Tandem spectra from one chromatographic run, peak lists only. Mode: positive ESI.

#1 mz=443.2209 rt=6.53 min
• 128.066 — 110
• 156.088 — 104
• 159.127 — 108
• 171.111 — 110
• 177.130 — 106
• 184.114 — 108
• 198.091 — 115
• 227.179 — 112
• 230.116 — 121
• 243.210 — 151
• 244.224 — 119
• 254.204 — 110
• 374.089 — 173
• 381.201 — 307
• 383.197 — 874
• 384.199 — 216
• 401.191 — 190
• 402.196 — 149
• 403.149 — 195
• 441.225 — 363
• 441.292 — 145
• 443.215 — 999

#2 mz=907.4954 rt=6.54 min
• 131.086 — 124
• 191.144 — 165
• 229.160 — 133
• 243.211 — 392
• 267.210 — 120
• 268.214 — 217
• 285.221 — 191
• 383.190 — 435
• 399.171 — 124
• 401.196 — 225
• 438.207 — 153
• 443.210 — 999
• 444.208 — 361
• 445.213 — 132
• 446.182 — 127
• 461.219 — 209
• 462.222 — 185
• 503.231 — 705
• 504.237 — 255
• 787.436 — 156
• 847.474 — 135
• 903.572 — 149

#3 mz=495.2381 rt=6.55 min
• 109.102 — 74
• 111.079 — 134
• 123.121 — 94
• 145.101 — 128
• 149.136 — 85
• 153.102 — 77
• 158.121 — 80
• 175.136 — 80
• 185.128 — 82
• 187.151 — 87
• 243.204 — 99
• 267.210 — 226
• 298.190 — 85
• 318.662 — 83
• 328.235 — 88
• 346.269 — 77
• 367.029 — 79
• 367.223 — 999
• 368.227 — 287
• 427.246 — 556
• 428.246 — 202
• 437.286 — 74

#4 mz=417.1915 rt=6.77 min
• 127.079 — 46
• 134.069 — 32
• 144.032 — 33
• 156.136 — 55
• 207.084 — 51
• 215.178 — 33
• 221.086 — 49
• 232.932 — 37
• 269.121 — 36
• 279.118 — 33
• 291.228 — 51
• 318.172 — 32
• 337.234 — 220
• 337.324 — 33
• 338.235 — 98
• 339.135 — 64
• 351.246 — 33
• 373.166 — 32
• 388.722 — 33
• 401.206 — 32
• 414.261 — 42
• 417.188 — 999

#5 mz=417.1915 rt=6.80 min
• 106.076 — 99
• 123.004 — 82
• 132.095 — 102
• 148.037 — 84
• 158.111 — 90
• 161.060 — 87
• 172.118 — 90
• 186.121 — 84
• 189.067 — 80
• 203.043 — 94
• 225.141 — 80
• 227.152 — 85
• 229.154 — 100
• 266.990 — 82
• 337.240 — 486
• 346.164 — 90
• 390.282 — 82
• 390.986 — 90
• 392.226 — 90
• 395.224 — 84
• 396.978 — 95
• 417.187 — 999

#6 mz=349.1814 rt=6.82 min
• 123.112 — 89
• 142.092 — 89
• 160.135 — 93
• 169.156 — 89
• 198.982 — 85
• 199.924 — 85
• 208.111 — 94
• 220.178 — 89
• 231.132 — 142
• 233.142 — 93
• 239.084 — 100
• 268.214 — 87
• 271.320 — 98
• 280.997 — 91
• 281.194 — 89
• 282.908 — 98
• 286.064 — 89
• 302.166 — 91
• 303.156 — 94
• 339.653 — 91
• 347.255 — 176
• 349.178 — 999

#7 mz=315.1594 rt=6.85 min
• 128.063 — 37
• 149.136 — 36
• 164.895 — 35
• 171.174 — 60
• 201.127 — 33
• 203.032 — 89
• 207.130 — 39
• 214.915 — 35
• 217.191 — 37
• 218.193 — 34
• 226.116 — 40
• 230.884 — 33
• 242.175 — 35
• 256.160 — 53
• 277.147 — 37
• 282.216 — 36
• 287.199 — 34
• 299.153 — 38
• 299.246 — 44
• 301.246 — 37
• 306.116 — 37
• 315.155 — 999

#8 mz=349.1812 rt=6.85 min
• 105.071 — 82
• 144.102 — 101
• 146.932 — 84
• 149.073 — 87
• 156.890 — 91
• 161.129 — 87
• 163.044 — 122
• 204.062 — 78
• 218.136 — 99
• 231.126 — 72
• 235.131 — 70
• 249.187 — 89
• 259.127 — 70
• 260.138 — 84
• 270.324 — 101
• 291.859 — 84
• 309.200 — 198
• 311.213 — 66
• 315.229 — 74
• 347.143 — 82
• 349.177 — 999

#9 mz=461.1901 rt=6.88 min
• 135.083 — 43
• 137.131 — 45
• 150.022 — 42
• 157.104 — 51
• 187.142 — 52
• 219.099 — 43
• 232.174 — 50
• 234.902 — 52
• 242.202 — 43
• 255.179 — 42
• 292.100 — 47
• 313.806 — 45
• 325.158 — 44
• 339.136 — 48
• 340.225 — 45
• 354.108 — 64
• 354.729 — 55
• 356.118 — 999
• 356.949 — 54
• 357.122 — 439
• 358.116 — 161
• 441.139 — 45

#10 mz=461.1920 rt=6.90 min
• 339.134 — 73
• 356.118 — 999
• 357.121 — 319
• 358.117 — 115
• 359.119 — 41
• 428.212 — 59

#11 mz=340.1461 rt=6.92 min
• 114.091 — 179
• 134.979 — 143
• 151.011 — 133
• 163.138 — 166
• 170.034 — 173
• 194.114 — 153
• 196.118 — 136
• 214.099 — 183
• 221.187 — 183
• 242.965 — 133
• 283.210 — 133
• 286.316 — 153
• 291.203 — 156
• 297.179 — 149
• 299.198 — 176
• 300.159 — 136
• 302.135 — 139
• 321.914 — 136
• 327.037 — 139
• 337.799 — 159
• 338.212 — 339
• 340.144 — 999

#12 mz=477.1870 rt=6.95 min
• 108.086 — 65
• 145.107 — 70
• 239.101 — 63
• 258.244 — 68
• 327.141 — 64
• 336.064 — 67
• 341.121 — 119
• 355.110 — 442
• 356.110 — 165
• 357.107 — 129
• 413.140 — 69
• 415.161 — 365
• 416.172 — 182
• 417.164 — 133
• 420.103 — 95
• 444.058 — 64
• 444.184 — 999
• 444.262 — 65
• 445.190 — 386
• 446.181 — 168
• 475.179 — 182
• 475.299 — 111

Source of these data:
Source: Cyanobacteria
Mass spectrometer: maXis
Preparation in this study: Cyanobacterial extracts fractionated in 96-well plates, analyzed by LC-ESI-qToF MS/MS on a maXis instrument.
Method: LC-ESI-qToF MS/MS, maXis
Study: Cyanobacteria
